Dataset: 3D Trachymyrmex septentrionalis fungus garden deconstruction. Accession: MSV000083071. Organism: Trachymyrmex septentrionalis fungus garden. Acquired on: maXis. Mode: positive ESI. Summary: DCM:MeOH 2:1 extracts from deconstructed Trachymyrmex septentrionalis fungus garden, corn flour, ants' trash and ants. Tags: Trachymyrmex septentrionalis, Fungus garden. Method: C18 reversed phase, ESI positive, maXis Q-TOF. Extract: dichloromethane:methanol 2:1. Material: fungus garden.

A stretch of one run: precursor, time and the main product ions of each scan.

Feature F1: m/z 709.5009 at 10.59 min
strong (>30%): 642.5167 641.5103
medium (5-30%): 663.4581 643.5031 608.3859 607.3961 552.3312 551.3262 495.2651 439.2033 219.1695 109.1096
weak (<5%): 642.6476 639.4688 496.2759 465.2582 364.1800 337.2726 334.2133 323.1618 302.1420 300.3304

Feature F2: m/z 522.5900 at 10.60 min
strong (>30%): 522.5827
medium (5-30%): 520.5891 520.3684 519.4699 370.3652 353.3520 352.3619 298.3137 282.3108 270.3109 268.3025 239.2359 101.0739
weak (<5%): 328.3623 312.3445 296.3301 270.2809 251.0720 231.1218 202.1025 200.2028 119.0840

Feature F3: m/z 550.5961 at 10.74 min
strong (>30%): 356.3862 296.3283 267.2679
medium (5-30%): 548.6111 548.3563 548.0347 509.4275 509.3695 368.3894 357.4036 347.2357 310.3335 286.3266 284.3313 262.2104 231.0243 199.0874 175.1508 164.9243 158.9580 135.1264 100.1021

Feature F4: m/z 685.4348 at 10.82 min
strong (>30%): 685.4351
medium (5-30%): 683.3298 616.0151 506.3562 505.3425 331.1899 323.1314 295.1884 224.1062 223.9742 137.1337
weak (<5%): 310.1255

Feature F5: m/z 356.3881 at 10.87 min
strong (>30%): 354.4090
medium (5-30%): 356.3896 311.3491 310.3427 300.3265 282.3122
weak (<5%): 268.2932

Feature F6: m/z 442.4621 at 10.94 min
strong (>30%): 424.4510 356.3885 340.3931 338.3751
medium (5-30%): 439.5062 425.4560 422.4380 357.3899 354.3725 354.2331 341.4010 340.3260 339.3778 330.1288 304.3122 301.3239 300.3214 283.3261 282.3119 261.1706 203.0344 125.1373

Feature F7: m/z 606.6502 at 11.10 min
strong (>30%): 606.6564
medium (5-30%): 567.4373 352.3836 328.3560 296.3271 284.2852 282.3161 267.2713
weak (<5%): 604.6476 604.5578 563.4355 373.1924 352.3455 329.3624 323.3273 300.2530 282.2848 281.1110 231.0675 111.1153 100.0774 95.0849

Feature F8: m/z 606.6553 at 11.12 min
strong (>30%): 606.6556
medium (5-30%): 604.6465 603.5452 603.4196 586.5233 567.4589 565.4314 423.2872 405.1923 353.3589 339.3548 338.3741 323.3362 285.3422 269.2972 269.0342 267.2594 190.0431 122.0580
weak (<5%): 370.3738 341.0992 284.2929

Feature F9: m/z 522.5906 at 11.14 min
strong (>30%): 522.5977
medium (5-30%): 520.5848 520.5193 507.5782 370.3559 356.3955 354.3734 352.3585 340.3934 323.3355 310.3478 300.3317 296.3327 269.2978 268.2447 267.2648 260.9925 256.3063 221.0740 205.1736 166.1711 139.1101

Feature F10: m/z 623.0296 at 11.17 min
strong (>30%): 623.0366 620.7112 558.0143 540.0071 477.9901
medium (5-30%): 620.6310 604.6310 475.9858 455.9903 415.9668 413.9783 395.9667 393.9722 353.9575 352.9174 351.9613 312.9949 301.3228 300.3231 289.9483 204.9743 168.0008

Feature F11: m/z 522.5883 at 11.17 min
strong (>30%): 522.5955
medium (5-30%): 520.5742 520.4740 441.8121 437.1965 436.4940 370.3678 356.3846 354.3829 352.3550 340.3959 328.3517 323.3300 300.3279 282.3098 268.3017 239.2304 184.1848 162.1033 147.1153 113.1353 99.0865

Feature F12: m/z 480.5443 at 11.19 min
strong (>30%): 480.5502 356.3871
medium (5-30%): 370.3752 357.3852 354.3730 352.3563 338.3675 296.3186 286.3065 284.3336 279.2252 173.1369 142.1660 123.0461
weak (<5%): 478.5342 389.2516 361.2237 353.3306 324.3254 268.2585

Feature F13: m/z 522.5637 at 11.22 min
strong (>30%): 522.5606
medium (5-30%): 520.5796 461.2075 370.3527 352.3621 323.3288 312.3686 310.3585 301.3324 282.3156 267.2591 256.3017 153.1275 124.0881 95.0875

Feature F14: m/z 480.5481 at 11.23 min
strong (>30%): 480.5464
medium (5-30%): 357.3987 356.3873 352.3517
weak (<5%): 450.4618 438.5201 354.2992 341.3958 340.3955 338.3883 331.1385 314.2989 300.3316 286.3153 282.3147 261.1397 233.1120 182.1868

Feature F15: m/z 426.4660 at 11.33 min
strong (>30%): 424.4869
medium (5-30%): 424.4476 424.3842 394.4563 357.1447 338.3803 328.3555 314.3610 312.3683 300.3279 284.3236 282.3201 256.3091 226.2498 143.0555
weak (<5%): 254.2938 240.2487 200.2348 191.1051 184.2137 172.2005

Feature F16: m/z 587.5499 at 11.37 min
strong (>30%): 587.5430
weak (<5%): 519.2593 393.9783 313.1271 283.2816 280.0930 197.0688 189.0120

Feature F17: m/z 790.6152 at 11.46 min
strong (>30%): 723.6367 722.6284
medium (5-30%): 724.6429 420.2676
weak (<5%): 421.2750 120.9862

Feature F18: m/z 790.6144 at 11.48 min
strong (>30%): 723.6300 722.6289
medium (5-30%): 724.6326 421.2694 420.2672
weak (<5%): 120.9891

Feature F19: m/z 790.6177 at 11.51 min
strong (>30%): 723.6318 722.6248
medium (5-30%): 724.6359 420.2690 146.0185
weak (<5%): 421.2655 340.2792

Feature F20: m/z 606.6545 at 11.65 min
strong (>30%): 606.6513
medium (5-30%): 590.6411 565.4440 370.3633 352.3893 323.3258 300.3234 298.3188 284.3409 158.9653
weak (<5%): 603.4064 578.6244 305.2426 247.2236 211.1565 190.9010

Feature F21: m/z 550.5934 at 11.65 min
strong (>30%): 550.5892 356.3870
medium (5-30%): 548.6293 548.5768 548.4864 376.2829 357.3821 357.3395 339.4041 327.3858 326.3745 297.3325 296.3309 296.2999 272.2788 270.3195 267.2700 263.1188 252.2337 251.1105 182.1107 95.0791

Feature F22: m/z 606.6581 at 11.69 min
strong (>30%): 606.6531
medium (5-30%): 604.6636 603.5297 590.6658 454.4731 328.3490 302.2245 300.3146 195.1200 97.1005
weak (<5%): 588.3442 566.4485 565.4465 445.4684 335.0237 226.2519 219.1883 107.0919

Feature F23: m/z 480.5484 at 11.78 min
strong (>30%): 480.5473
medium (5-30%): 478.5366 356.3935 328.3571 312.3799 311.3514 285.3347 284.3371 256.2983 198.2272
weak (<5%): 441.7901 354.3982 312.2860 310.3410 295.2937 254.2879 237.0888 200.2414 188.1419 186.1843 181.0904 181.0312

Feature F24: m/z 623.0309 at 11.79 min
strong (>30%): 623.0318 620.7053 558.0149 540.0031 455.9840
medium (5-30%): 621.4802 621.4227 620.6196 604.6396 559.0372 557.9752 540.9771 477.9882 475.9872 415.9672 413.9596 393.9746 356.3914 353.9515 351.9541 300.3276 208.9675

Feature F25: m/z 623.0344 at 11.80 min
strong (>30%): 623.0330 558.0125 540.0051 477.9924 393.9772
medium (5-30%): 620.7048 540.9994 478.9704 476.0029 433.9943 415.9846 413.9799 391.9742 353.9589 352.9485 351.9598 331.9567 329.9614 311.9540 267.9405 248.9753 182.9722

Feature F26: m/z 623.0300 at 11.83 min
strong (>30%): 623.0308 620.6993 540.0043
medium (5-30%): 620.6583 558.0397 539.9452 494.0429 477.9835 475.9847 457.9826 455.9810 415.9657 413.9760 393.9610 351.9600 333.9491 331.9479 309.9460 291.9493 289.9416 287.0059 230.1695

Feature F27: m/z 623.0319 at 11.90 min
strong (>30%): 623.0341 620.7026 540.0035 477.9893 475.9890 393.9782 300.3235
medium (5-30%): 558.0115 541.0075 455.9905 455.1516 352.9591 351.9626 340.3813 333.9432 331.9462 329.9615 289.9456 287.9521 286.3148 265.9371 191.9596

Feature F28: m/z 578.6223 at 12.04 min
strong (>30%): 578.6279 300.3232
medium (5-30%): 576.6265 575.5203 559.5978 512.1387 338.3829 338.3308 301.3292 284.3304 240.2710 239.2331 209.0515 107.9699

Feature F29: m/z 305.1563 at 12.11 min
strong (>30%): 305.1557
medium (5-30%): 303.1817 303.1433
weak (<5%): 242.1063 212.2519 164.1486 123.0828

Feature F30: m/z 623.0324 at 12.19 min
strong (>30%): 623.0334 558.0173 540.0074 477.9890
medium (5-30%): 620.7006 541.0067 478.9890 475.9909 457.9826 455.9866 415.9741 413.9772 393.9713 353.9542 351.9615 333.9451 331.9517 292.9221 290.9294 289.9459
weak (<5%): 620.6318 476.9977

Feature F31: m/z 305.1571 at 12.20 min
strong (>30%): 305.1563
medium (5-30%): 276.1731 220.1303 212.2390 184.8887 176.1304
weak (<5%): 303.1445 257.2740 224.0895 176.0767 171.0272 154.0628

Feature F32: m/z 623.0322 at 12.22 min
strong (>30%): 623.0320 558.0151 540.0053 477.9900
medium (5-30%): 620.7024 541.0120 478.9854 475.9955 457.9898 455.9835 415.9732 413.9784 393.9709 351.9614 331.9539 311.9523 291.9373 289.9436 226.9509 216.9246
weak (<5%): 395.9696 158.9622

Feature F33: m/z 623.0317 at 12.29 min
strong (>30%): 623.0298 558.0145 540.0049 477.9874
medium (5-30%): 541.0114 475.9918 457.9817 455.9911 415.9685 413.9792 411.9789 393.9675 373.9641 353.9560 351.9559 331.9554 291.9360 290.9270 289.9409 226.9493 216.9240 125.9913

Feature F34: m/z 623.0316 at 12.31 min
strong (>30%): 623.0327 558.0164 540.0075 477.9927
medium (5-30%): 541.0129 494.0061 475.9977 457.9841 455.9894 415.9675 413.9759 393.9717 351.9605 333.9526 331.9516 289.9420 287.9480
weak (<5%): 478.9888 391.9691 373.9645 353.9474 226.9480

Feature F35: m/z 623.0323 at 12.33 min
strong (>30%): 623.0323 540.0063 477.9884
medium (5-30%): 558.0175 541.0048 478.9822 475.9935 457.9851 455.9851 415.9695 413.9781 395.9688 393.9695 373.9648 353.9603 351.9575 333.9503 331.9515 289.9417 125.9929
weak (<5%): 559.0257 267.9389

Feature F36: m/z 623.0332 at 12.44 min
strong (>30%): 623.0320 558.0155 540.0049 477.9886
medium (5-30%): 541.0069 475.9938 457.9859 455.9864 415.9718 413.9751 393.9718 373.9643 353.9537 351.9603 331.9561 311.9458 290.9284 289.9429
weak (<5%): 411.9787 291.9378 287.9460 204.9746

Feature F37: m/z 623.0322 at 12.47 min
strong (>30%): 623.0327 558.0178 540.0069 477.9893
medium (5-30%): 559.0181 541.0111 475.9939 457.9800 455.9873 415.9709 413.9751 393.9685 353.9550 351.9600 331.9532 289.9431
weak (<5%): 478.9859 395.9731 333.9487 329.9584 290.9252 287.9451

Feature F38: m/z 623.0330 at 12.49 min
strong (>30%): 623.0319 540.0057 477.9885
medium (5-30%): 558.0168 541.0079 475.9908 457.9832 455.9879 415.9705 413.9764 393.9699 353.9536 351.9600 331.9531
weak (<5%): 559.0153 478.9823 395.9628 373.9631 333.9502 291.9396 289.9412 287.9462

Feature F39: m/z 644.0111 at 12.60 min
strong (>30%): 644.0116
medium (5-30%): 603.0222 602.0274 567.6738 514.2911 508.6951 496.7747 493.6927 478.1913 462.0663 413.9791 412.7872 389.1599 389.0460 366.9241 341.2545 335.2051 272.9412 266.9053 256.9225 232.9209 134.0522

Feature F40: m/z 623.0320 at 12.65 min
strong (>30%): 623.0327 558.0169 540.0067 477.9904
medium (5-30%): 541.0083 475.9941 457.9840 455.9879 415.9731 413.9756 393.9701 351.9620 331.9539 289.9428
weak (<5%): 559.0215 478.9891 395.9675 353.9517 329.9596 291.9395 290.9272 287.9479

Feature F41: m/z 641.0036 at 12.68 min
strong (>30%): 602.0201
medium (5-30%): 637.9726 628.8152 622.0353 604.0114 603.0466 603.0198 601.8533 588.8690 562.0108 549.7378 543.9990 530.7996 509.3286 488.9251 467.2230 464.7699 344.1599 307.9503 269.9217 250.9393 250.9116

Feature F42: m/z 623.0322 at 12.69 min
strong (>30%): 623.0321 558.0175 540.0060 477.9890
medium (5-30%): 541.0086 478.9872 475.9940 457.9834 455.9870 415.9724 413.9756 393.9706 353.9535 351.9591 331.9554 289.9419
weak (<5%): 395.9681 373.9655 329.9565 290.9278 287.9467 269.9362

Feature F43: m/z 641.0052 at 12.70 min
strong (>30%): 602.0213
medium (5-30%): 623.0232 622.0220 604.0206 603.0220 601.9633 582.0279 542.2150 531.2808 519.0127 508.8714 495.8472 456.9793 449.1525 439.7588 434.3645 393.9813 309.9487 263.9854 238.9259 136.0102 116.0040

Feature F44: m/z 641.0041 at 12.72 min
strong (>30%): 602.0253
medium (5-30%): 641.0002 637.9824 622.0258 604.0203 603.0291 602.2234 582.0307 549.6442 540.0287 539.9626 535.7908 517.9966 492.1681 467.9258 465.1487 464.2765 419.2976 279.9923 250.9406 248.8986 188.9171

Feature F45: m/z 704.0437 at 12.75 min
strong (>30%): 644.0123
medium (5-30%): 695.6308 669.6891 654.4038 645.0276 622.0812 622.0241 621.9651 602.0208 585.6283 573.9738 543.7441 538.0320 508.1667 504.7356 439.2326 268.9469 230.8917 212.0116 185.9378 172.9825 155.0182

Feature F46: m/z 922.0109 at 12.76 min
strong (>30%): 922.0182
medium (5-30%): 790.0047 745.6235 706.9940 705.9777 698.1769 629.6827 623.6640 622.0456 616.4790 542.0929 512.2043 305.1996 304.8926 283.9590 250.9440 212.1419
weak (<5%): 774.7868 612.8326 588.8424 498.2409 248.8947

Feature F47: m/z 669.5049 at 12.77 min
strong (>30%): 622.0311 602.0157
medium (5-30%): 641.5645 640.9808 639.4921 638.4944 624.0250 623.0389 609.0488 603.0400 601.9572 599.7219 595.3845 582.0087 566.8646 564.7166 549.9603 540.0098 527.3862 369.0084 229.1258
weak (<5%): 317.9932

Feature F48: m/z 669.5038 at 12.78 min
strong (>30%): 622.0262 602.0249
medium (5-30%): 641.0173 638.4734 623.0363 615.8115 603.0331 582.0248 566.9216 542.2038 540.0037 477.9928 477.1156 455.9827 335.1718
weak (<5%): 641.5365 638.9429 624.0221 586.6326 570.2587 539.9623 230.8927

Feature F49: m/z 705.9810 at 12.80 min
strong (>30%): 705.9876 645.0165 644.0117 602.0280
medium (5-30%): 693.0088 686.0348 646.0277 624.3449 622.0286 603.0292 602.9268 595.0566 582.0232 540.0024 516.4039 380.9061 313.1955 292.9568 193.0046

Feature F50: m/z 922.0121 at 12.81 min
strong (>30%): 922.0073
medium (5-30%): 841.5671 622.0356 620.2401 547.0616 539.9888 250.9368 238.9142
weak (<5%): 916.2286 832.9801 792.3906 624.0275 623.0412 558.9111 526.7555 513.7884 485.2765 407.1125 373.0671 301.0809 246.9323 228.9425

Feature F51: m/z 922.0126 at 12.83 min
strong (>30%): 922.0137
medium (5-30%): 856.5690 739.1012 705.9952 704.3201 701.6603 700.3008 623.0384 623.0013 622.0305 612.8271 595.7515 577.9311 522.8373 513.0611 488.9597 294.8820 286.8713 276.9590 232.9251

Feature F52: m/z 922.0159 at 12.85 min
strong (>30%): 922.0065 622.0310
medium (5-30%): 884.7372 786.5615 755.0181 731.9259 677.9627 566.1489 509.3520 354.9236 230.9109
weak (<5%): 696.2511 602.0233 318.9520

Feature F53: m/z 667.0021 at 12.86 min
strong (>30%): 622.0295 602.0204
medium (5-30%): 648.9898 639.0038 623.0333 603.0302 582.0167 559.0256 540.0002 535.7453
weak (<5%): 629.5074 562.0010 519.9957 496.8572 477.9983 415.9781 404.8521 393.9804 373.9478 335.9601 288.9273 266.9153

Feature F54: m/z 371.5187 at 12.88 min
strong (>30%): 338.0064 330.3766 308.9971 300.9873 297.9890 290.9806 270.9737 247.9359 156.9979 138.9840 124.0829

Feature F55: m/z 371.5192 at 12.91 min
strong (>30%): 364.8698 355.9544 333.9493 331.9511 329.9567 316.9385 313.9458 311.9472 308.9902 290.9858 289.9498 287.9435 271.9304 270.9691 254.9269 247.9274 245.9406 193.9518

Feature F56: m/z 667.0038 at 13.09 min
strong (>30%): 622.0287
medium (5-30%): 657.9900 638.9858 628.9913 623.0309 602.0202 540.0048 430.8370

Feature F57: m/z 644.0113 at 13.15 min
strong (>30%): 644.0104 602.0241
medium (5-30%): 640.9995 637.9783 623.0264 622.0264 619.9664 603.0255 582.0490 542.0073 536.1237 521.9882 520.0056 457.9879 394.9551 331.2241 316.9308 291.9564 270.9950 247.0682 166.0107 145.0252

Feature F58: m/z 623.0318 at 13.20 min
strong (>30%): 623.0318 558.0162 540.0058 477.9890
medium (5-30%): 541.0066 475.9931 457.9862 455.9881 415.9714 413.9770 393.9700 351.9617 331.9551 289.9424
weak (<5%): 478.9858 373.9647 353.9542 329.9611 291.9374 287.9459 269.9363 125.9922

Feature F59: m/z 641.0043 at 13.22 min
strong (>30%): 602.0219
medium (5-30%): 603.0297 540.0093
weak (<5%): 638.0282 637.9455 622.0212 601.8172 592.7776 520.9990 517.9933 508.0576 477.9283 455.9814 383.9478 378.9374 289.9503 288.9301

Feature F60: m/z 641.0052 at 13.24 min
strong (>30%): 602.0205
medium (5-30%): 638.7639 603.0314 582.0168 394.9619 150.9813
weak (<5%): 617.9941 576.7315 488.8992 453.9867 423.1391 296.2034
